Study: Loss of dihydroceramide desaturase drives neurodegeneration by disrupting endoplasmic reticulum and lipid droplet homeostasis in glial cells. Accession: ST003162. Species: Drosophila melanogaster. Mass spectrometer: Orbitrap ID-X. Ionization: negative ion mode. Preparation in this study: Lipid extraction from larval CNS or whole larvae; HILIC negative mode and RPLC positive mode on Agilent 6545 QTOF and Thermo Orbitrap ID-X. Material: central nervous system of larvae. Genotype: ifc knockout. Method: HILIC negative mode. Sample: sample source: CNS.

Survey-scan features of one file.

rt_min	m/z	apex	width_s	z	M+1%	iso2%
1.83	251.060	6.7e3	5	-	-	-
1.83	146.046	6.7e3	9	-	-	-
1.83	88.988	6.5e3	7	-	-	-
1.83	119.034	6.0e3	9	-	-	-
1.83	101.024	5.9e3	16	-	-	-
1.83	161.045	5.8e3	12	-	-	-
1.83	393.060	5.6e3	5	-	-	-
1.83	189.077	4.7e3	9	-	-	-
1.83	122.036	4.4e3	11	-	-	-
1.83	74.991	4.3e3	20	-	-	-
1.83	171.032	4.3e3	11	-	-	-
1.83	112.040	4.0e3	18	-	-	-
1.83	155.046	4.0e3	5	-	-	-
1.83	69.009	4.0e3	16	-	-	-
1.83	81.046	3.9e3	11	-	-	-
1.83	279.233	3.9e3	14	-	-	-
1.83	154.087	3.7e3	11	-	-	-
1.83	93.019	3.7e3	11	-	-	-
1.83	133.087	3.7e3	12	-	-	-
1.83	127.051	3.1e3	18	-	-	-
1.83	101.060	3.1e3	9	-	-	-
1.86	102.056	5.6e3	12	-	-	-
1.86	140.011	4.5e3	7	-	-	-
1.86	115.076	4.5e3	12	-	-	-
1.86	114.056	4.4e3	21	-	-	-
1.86	118.051	4.2e3	11	-	-	-
1.86	339.123	3.3e3	23	-	-	-
1.86	127.040	3.1e3	25	-	-	-
1.86	129.092	3.0e3	12	-	-	-
1.86	336.327	2.7e3	13	-	-	-
1.86	141.030	2.2e3	27	-	-	-
1.86	192.911	2.2e3	11	-	-	-
1.86	103.015	2.0e3	92	-	-	-
1.89	255.229	1.7e4	7	-	-	-
1.89	92.022	6.6e3	49	-	-	-
1.89	227.961	4.4e3	16	-	-	-
1.89	116.072	4.2e3	14	-	-	-
1.89	77.014	3.2e3	14	-	-	-
1.89	336.899	3.0e3	44	-	-	-
1.89	226.012	2.1e3	13	-	-	-
1.92	96.977	1.5e4	11	-	-	-
1.92	68.013	1.5e4	23	-	-	-
1.92	87.045	8.7e3	76	-	-	-
1.92	132.929	7.4e3	11	-	-	-
1.92	194.927	4.9e3	7	-	-	-
1.92	146.046	3.9e3	20	-	-	-
1.92	196.895	3.1e3	42	-	-	-
1.92	146.025	2.6e3	47	-	-	-
1.92	100.040	2.3e3	14	-	-	-
1.92	228.205	2.2e3	7	-	-	-
1.95	95.980	2.2e4	65	-	-	-
1.95	283.259	1.3e4	11	-	-	-
1.95	194.903	1.1e4	14	-	-	-
1.95	253.218	7.4e3	56	-	-	-
1.95	143.108	6.7e3	16	-	-	-
1.95	154.947	4.9e3	18	-	-	-
1.95	168.050	4.6e3	13	-	-	-
1.95	95.979	4.5e3	51	-	-	-
1.95	297.244	4.2e3	71	-	-	-
1.95	174.937	4.0e3	7	-	-	-
1.95	216.854	3.9e3	27	-	-	-
1.95	122.036	3.5e3	13	-	-	-
1.95	96.985	3.4e3	7	-	-	-
1.95	135.045	3.4e3	27	-	-	-
1.95	139.051	3.4e3	25	-	-	-
1.95	235.954	2.7e3	44	-	-	-
1.98	96.969	1.4e4	20	-	-	-
1.98	121.029	1.0e4	49	1	11	-
1.98	195.906	9.0e3	56	-	-	-
1.98	99.019	7.6e3	16	-	-	-
1.98	143.035	6.7e3	9	-	-	-
1.98	172.958	4.9e3	31	-	-	-
1.98	116.072	4.6e3	15	-	-	-
1.98	93.035	4.6e3	16	-	-	-
1.98	174.947	3.1e3	38	-	-	-
1.98	169.999	3.1e3	7	-	-	-
1.98	123.056	2.6e3	14	-	-	-
1.98	273.883	2.6e3	40	-	-	-
2.01	137.024	5.3e3	7	-	-	-
2.01	168.998	4.5e3	14	-	-	-
2.01	81.046	3.8e3	25	-	-	-
2.01	100.985	3.3e3	21	-	-	-
2.04	109.041	3.9e3	7	-	-	-
2.04	127.051	2.6e3	11	-	-	-
2.07	80.917	2.0e4	7	-	-	-
2.07	111.019	1.5e4	11	-	-	-
2.07	96.977	1.5e4	9	-	-	-
2.07	661.532	2.8e3	31	-	-	-
2.10	148.051	2.9e3	18	-	-	-
2.13	136.943	1.4e4	40	-	-	-
2.13	80.965	1.1e4	58	-	-	-
2.13	110.025	5.7e3	29	-	-	-
2.13	108.020	4.3e3	11	-	-	-
2.13	99.045	2.9e3	15	-	-	-
2.13	118.942	2.6e3	24	-	-	-
2.16	76.970	2.2e4	22	-	-	-
2.16	137.024	1.4e4	18	-	-	-
2.16	143.035	7.1e3	18	-	-	-
2.16	169.098	5.7e3	32	-	-	-
2.16	178.844	3.5e3	18	-	-	-
2.16	162.031	2.9e3	35	-	-	-
2.16	102.020	2.7e3	11	-	-	-
2.16	213.186	2.3e3	73	-	-	-
2.19	78.919	2.7e4	22	-	-	-
2.19	80.916	9.1e3	13	-	-	-
2.19	93.035	9.0e3	22	-	-	-
2.19	138.031	7.8e3	11	-	-	-
2.19	91.021	4.6e3	27	-	-	-
2.19	117.019	4.6e3	75	-	-	-
2.19	180.842	3.8e3	9	-	-	-
2.19	101.024	3.6e3	18	-	-	-
2.19	122.036	3.6e3	22	-	-	-
2.19	74.991	2.6e3	16	-	-	-
2.19	100.926	2.3e3	9	-	-	-
2.19	155.002	2.1e3	33	-	-	-
2.22	78.918	6.4e3	18	-	-	-
2.22	142.917	4.4e3	22	-	-	-
2.22	140.919	4.2e3	13	-	-	-
2.22	145.050	4.2e3	40	-	-	-
2.22	124.040	2.4e3	7	-	-	-
2.22	71.014	2.2e3	13	-	-	-
2.22	252.884	2.1e3	29	-	-	-
2.22	156.056	2.0e3	9	-	-	-
2.25	118.041	4.1e3	31	-	-	-
2.25	191.019	3.3e3	11	-	-	-
2.25	123.056	3.0e3	11	-	-	-
2.25	111.937	2.9e3	49	-	-	-
2.25	153.030	2.4e3	33	-	-	-
2.25	136.040	2.3e3	20	-	-	-
2.25	257.240	2.0e3	47	-	-	-
2.28	96.977	1.4e4	31	-	-	-
2.28	167.058	5.3e3	18	-	-	-
2.28	133.041	5.1e3	16	-	-	-
2.28	173.495	4.4e3	24	-	-	-
2.28	146.046	3.7e3	11	-	-	-
2.28	180.842	3.0e3	9	-	-	-
2.28	111.009	2.5e3	42	-	-	-
2.28	157.087	2.1e3	13	-	-	-
2.31	283.259	1.4e4	18	-	-	-
2.31	130.087	1.2e4	51	-	-	-
2.31	147.030	6.5e3	18	-	-	-
2.31	112.051	6.1e3	31	-	-	-
2.31	143.108	5.4e3	20	-	-	-
2.31	187.097	5.3e3	22	-	-	-
2.31	93.019	4.7e3	49	-	-	-
2.31	105.046	4.5e3	22	-	-	-
2.31	85.004	4.3e3	16	-	-	-
2.31	100.985	3.3e3	18	-	-	-
2.31	156.056	2.7e3	13	-	-	-
2.31	254.882	2.5e3	27	-	-	-
2.31	213.150	2.1e3	56	-	-	-
2.34	194.927	7.7e3	24	-	-	-
2.34	112.004	6.2e3	20	-	-	-
2.34	118.927	5.2e3	16	-	-	-
2.34	154.947	4.9e3	18	-	-	-
2.34	108.020	4.0e3	11	-	-	-
2.34	99.009	3.0e3	9	-	-	-
2.34	127.051	2.5e3	38	-	-	-
2.34	135.045	2.4e3	11	-	-	-
2.34	162.067	2.0e3	67	-	-	-
2.37	88.004	5.7e3	18	-	-	-
2.37	171.103	4.2e3	26	-	-	-
2.37	162.982	3.8e3	40	-	-	-
2.37	142.051	3.5e3	7	-	-	-
2.37	139.938	3.3e3	24	-	-	-
2.37	132.057	3.1e3	29	-	-	-
2.37	139.051	3.0e3	20	-	-	-
2.41	76.970	2.2e4	29	-	-	-
2.41	256.236	2.1e4	63	-	-	-
2.41	272.884	1.1e4	42	-	-	-
2.41	227.202	9.8e3	65	1	17	-
2.41	199.170	6.8e3	74	-	-	-
2.41	143.108	6.4e3	44	-	-	-
2.41	282.252	6.0e3	74	-	-	-
2.41	171.139	5.8e3	36	-	-	-
2.41	129.056	5.2e3	13	-	-	-
2.41	237.087	5.1e3	7	-	-	-
2.41	110.940	4.6e3	20	-	-	-
2.41	101.024	4.3e3	20	-	-	-
2.41	144.057	4.1e3	27	-	-	-
2.41	114.056	3.9e3	46	-	-	-
2.41	269.249	3.7e3	58	-	-	-
2.41	181.052	3.5e3	29	-	-	-
2.41	115.040	3.5e3	24	-	-	-
2.41	270.926	3.4e3	40	-	-	-
2.41	154.087	3.0e3	35	-	-	-
2.41	130.051	2.9e3	13	-	-	-
2.41	143.071	2.9e3	15	-	-	-
2.41	117.056	2.7e3	29	-	-	-
2.41	316.890	2.6e3	81	-	-	-
2.41	150.056	2.5e3	33	-	-	-
2.41	218.944	2.5e3	40	-	-	-
2.41	138.019	2.2e3	35	-	-	-
2.41	124.040	2.0e3	18	-	-	-
2.44	103.040	2.1e4	72	-	-	-
2.44	157.052	1.1e4	20	-	-	-
2.44	148.040	6.0e3	27	-	-	-
2.44	110.025	5.6e3	13	-	-	-
2.44	137.891	4.8e3	7	-	-	-
2.44	174.937	4.8e3	47	-	-	-
2.44	241.217	4.3e3	51	-	-	-
2.44	269.212	4.0e3	29	-	-	-
2.44	192.911	4.0e3	36	-	-	-
2.44	115.076	3.7e3	16	-	-	-
2.44	155.046	3.3e3	29	-	-	-
2.44	141.030	2.7e3	13	-	-	-
2.44	129.092	2.6e3	33	-	-	-
2.44	123.056	2.5e3	24	-	-	-
2.44	110.036	2.4e3	18	-	-	-
2.44	122.025	2.4e3	36	-	-	-
2.44	71.014	2.4e3	16	-	-	-
2.44	159.066	2.3e3	29	-	-	-
2.44	185.082	2.3e3	31	-	-	-
2.44	92.033	2.3e3	13	-	-	-
2.47	96.969	2.4e4	11	-	-	-
2.47	123.902	6.6e3	13	-	-	-
2.47	142.041	4.1e3	31	-	-	-
2.47	148.051	3.4e3	24	-	-	-
2.50	98.967	1.9e4	13	-	-	-
2.50	134.891	8.4e3	7	-	-	-
2.50	194.937	3.3e3	42	-	-	-
2.50	173.009	2.2e3	16	-	-	-
2.50	86.025	2.2e3	42	-	-	-
2.53	136.890	2.5e4	9	-	-	-
2.53	91.040	5.1e3	9	-	-	-
2.56	134.047	2.3e4	11	-	-	-
2.56	130.957	5.5e3	9	-	-	-
2.56	143.035	5.3e3	11	-	-	-
2.56	132.020	5.1e3	24	-	-	-
2.56	94.925	4.8e3	7	-	-	-
2.56	120.057	4.4e3	15	-	-	-
2.56	171.103	4.0e3	22	-	-	-
2.56	156.041	3.6e3	15	-	-	-
2.56	144.020	2.3e3	26	-	-	-
2.56	124.040	2.3e3	24	-	-	-
2.56	154.918	2.0e3	11	-	-	-
2.56	117.046	2.0e3	15	-	-	-
2.56	313.908	2.0e3	16	-	-	-
2.59	196.065	1.7e4	11	-	-	-
2.59	255.229	1.4e4	27	-	-	-
2.59	283.259	5.4e3	22	-	-	-
2.59	125.036	5.2e3	47	-	-	-
2.59	191.020	4.5e3	24	-	-	-
2.59	130.051	4.3e3	20	-	-	-
2.59	302.066	4.2e3	11	-	-	-
2.59	140.012	3.9e3	46	-	-	-
2.59	155.046	3.8e3	7	-	-	-
2.59	71.014	3.3e3	11	-	-	-
2.59	308.058	3.2e3	40	-	-	-
2.59	134.866	2.9e3	7	-	-	-
2.59	164.046	2.9e3	9	-	-	-
2.59	158.036	2.7e3	49	-	-	-
2.59	118.927	2.6e3	22	-	-	-
2.59	136.863	2.5e3	13	-	-	-
2.59	77.014	2.3e3	31	-	-	-
2.62	98.956	1.6e4	73	-	-	-
2.62	157.052	1.2e4	7	-	-	-
2.62	91.040	7.6e3	9	-	-	-
2.62	147.030	7.3e3	24	-	-	-
2.62	139.007	5.3e3	47	-	-	-
2.62	170.997	4.3e3	22	-	-	-
2.62	169.834	4.2e3	16	-	-	-
2.62	105.046	3.6e3	13	-	-	-
2.62	111.056	3.2e3	20	-	-	-
2.62	99.009	3.0e3	15	-	-	-
2.62	94.030	2.9e3	13	-	-	-
2.62	143.071	2.2e3	48	-	-	-
2.65	135.893	1.3e4	27	-	-	-
2.65	167.836	5.4e3	16	-	-	-
2.65	132.929	5.3e3	16	-	-	-
2.65	118.051	4.3e3	29	-	-	-
2.65	144.057	4.0e3	65	-	-	-
2.65	112.004	3.8e3	11	-	-	-
2.65	297.153	3.7e3	60	-	-	-
2.65	134.045	3.7e3	18	-	-	-
2.65	210.983	3.6e3	16	-	-	-
2.65	153.868	3.2e3	20	-	-	-
2.65	139.051	3.1e3	11	-	-	-
2.65	170.024	3.0e3	9	-	-	-
2.68	132.946	5.9e3	13	-	-	-
2.68	141.030	5.6e3	15	-	-	-
2.68	156.041	4.9e3	9	-	-	-
2.68	173.009	4.6e3	11	-	-	-
2.68	136.051	4.3e3	20	-	-	-
2.68	162.982	3.4e3	7	-	-	-
2.68	169.062	2.3e3	46	-	-	-
2.71	98.966	8.9e3	13	-	-	-
2.71	142.051	3.7e3	29	-	-	-
2.71	339.200	3.3e3	31	-	-	-
2.74	137.035	4.6e3	36	-	-	-
2.74	85.004	4.0e3	25	-	-	-
2.74	120.057	3.6e3	16	-	-	-
2.74	109.040	3.3e3	13	-	-	-
2.74	257.925	2.6e3	24	-	-	-
2.74	93.035	2.5e3	29	-	-	-
2.74	80.975	2.5e3	24	-	-	-
2.74	134.036	2.5e3	73	-	-	-
2.74	173.045	2.5e3	20	-	-	-
2.74	232.925	2.4e3	25	-	-	-
2.74	209.934	2.3e3	18	-	-	-
2.74	131.046	2.1e3	26	-	-	-
2.74	184.028	2.0e3	27	-	-	-
2.77	208.935	2.2e4	22	-	-	-
2.77	330.919	2.1e4	27	1	25	44
2.77	208.986	1.5e4	72	-	-	-
2.77	312.909	1.2e4	25	1	27	45
2.77	293.176	1.1e4	232	1	25	-
2.77	210.932	8.3e3	22	-	-	-
2.77	172.063	7.6e3	35	-	-	-
2.77	276.932	7.6e3	24	-	-	-
2.77	308.048	6.8e3	29	-	-	-
2.77	155.046	6.5e3	26	-	-	-
2.77	171.067	6.3e3	42	-	-	-
2.77	138.890	5.3e3	29	-	-	-
2.77	132.020	4.7e3	16	-	-	-
2.77	171.139	4.4e3	11	-	-	-
2.77	132.898	4.3e3	64	-	-	-
2.77	110.940	4.1e3	22	-	-	-
2.77	115.040	3.9e3	35	-	-	-
2.77	122.036	3.8e3	53	-	-	-
2.77	125.900	3.6e3	27	-	-	-
2.77	167.837	3.2e3	9	-	-	-
2.77	172.028	3.2e3	20	-	-	-
2.77	155.865	3.2e3	11	-	-	-
2.77	101.024	3.2e3	7	-	-	-
2.77	246.053	2.9e3	44	-	-	-
2.77	311.913	2.7e3	22	-	-	-
2.77	275.935	2.7e3	15	-	-	-
2.77	187.072	2.6e3	24	-	-	-
2.77	216.909	2.6e3	35	-	-	-
2.77	154.087	2.5e3	33	-	-	-
2.77	153.007	2.1e3	18	-	-	-
2.77	434.893	2.0e3	22	-	-	-
2.77	96.922	2.0e3	20	-	-	-
2.80	196.065	2.4e4	65	-	-	-
2.80	138.031	1.7e4	29	-	-	-
2.80	92.025	1.4e4	11	-	-	-
2.80	130.957	1.3e4	66	-	-	-
2.80	157.123	8.7e3	31	-	-	-
2.80	258.921	8.5e3	26	-	-	-
2.80	133.041	6.0e3	35	-	-	-
2.80	154.919	5.8e3	16	-	-	-
2.80	136.051	5.7e3	22	-	-	-
2.80	134.943	5.2e3	18	-	-	-
2.80	110.025	4.8e3	11	-	-	-
2.80	329.923	4.1e3	22	-	-	-
2.80	97.959	2.4e3	51	-	-	-
2.80	159.041	2.3e3	22	-	-	-
2.80	117.030	2.2e3	31	-	-	-
2.80	117.046	2.0e3	29	-	-	-
2.83	130.041	6.2e3	55	-	-	-
2.83	143.035	5.6e3	13	-	-	-
2.83	134.865	5.1e3	29	-	-	-
2.83	187.098	4.8e3	29	-	-	-
2.83	118.041	4.0e3	11	-	-	-
2.83	109.041	4.0e3	22	-	-	-
2.83	142.041	3.8e3	29	-	-	-
2.83	136.863	3.5e3	9	-	-	-
2.83	306.077	3.4e3	47	-	-	-
2.83	247.061	3.0e3	38	-	-	-
2.83	99.009	2.8e3	18	-	-	-
2.83	128.999	2.7e3	29	-	-	-
2.83	308.058	2.4e3	15	-	-	-
2.83	77.014	2.4e3	11	-	-	-
2.83	306.058	2.3e3	9	-	-	-
2.83	69.009	2.0e3	26	-	-	-
2.86	243.063	1.2e4	13	-	-	-
2.86	173.495	6.5e3	16	-	-	-
2.86	101.061	4.1e3	15	-	-	-
2.86	87.972	3.5e3	9	-	-	-
2.86	125.900	3.0e3	7	-	-	-
2.86	119.947	2.1e3	33	-	-	-
2.89	169.098	7.9e3	42	-	-	-
2.89	132.954	4.6e3	26	-	-	-
2.89	191.020	3.2e3	18	-	-	-
2.89	142.973	2.9e3	11	-	-	-
2.89	130.996	2.0e3	22	-	-	-
2.92	132.937	4.8e3	15	-	-	-
2.92	110.940	3.4e3	13	-	-	-
2.92	94.005	3.3e3	31	-	-	-
2.92	108.020	2.9e3	28	-	-	-
2.92	74.940	2.8e3	13	-	-	-
2.92	101.024	2.6e3	22	-	-	-
2.95	92.025	1.3e4	9	-	-	-
2.95	248.054	1.1e4	70	-	-	-
2.95	134.943	7.5e3	11	-	-	-
2.95	110.025	6.1e3	13	-	-	-
2.95	132.929	5.6e3	15	-	-	-
2.95	140.976	4.8e3	9	-	-	-
2.95	89.970	4.7e3	11	-	-	-
2.95	94.013	4.5e3	53	-	-	-
2.95	154.919	4.4e3	9	-	-	-
2.95	417.180	2.6e3	18	-	-	-
2.95	129.092	2.3e3	13	-	-	-
2.95	96.985	2.1e3	24	-	-	-
2.98	118.051	5.1e3	28	-	-	-
2.98	132.020	5.1e3	11	-	-	-
2.98	171.139	4.0e3	26	-	-	-
2.98	129.056	3.8e3	17	-	-	-
2.98	162.982	3.5e3	16	-	-	-
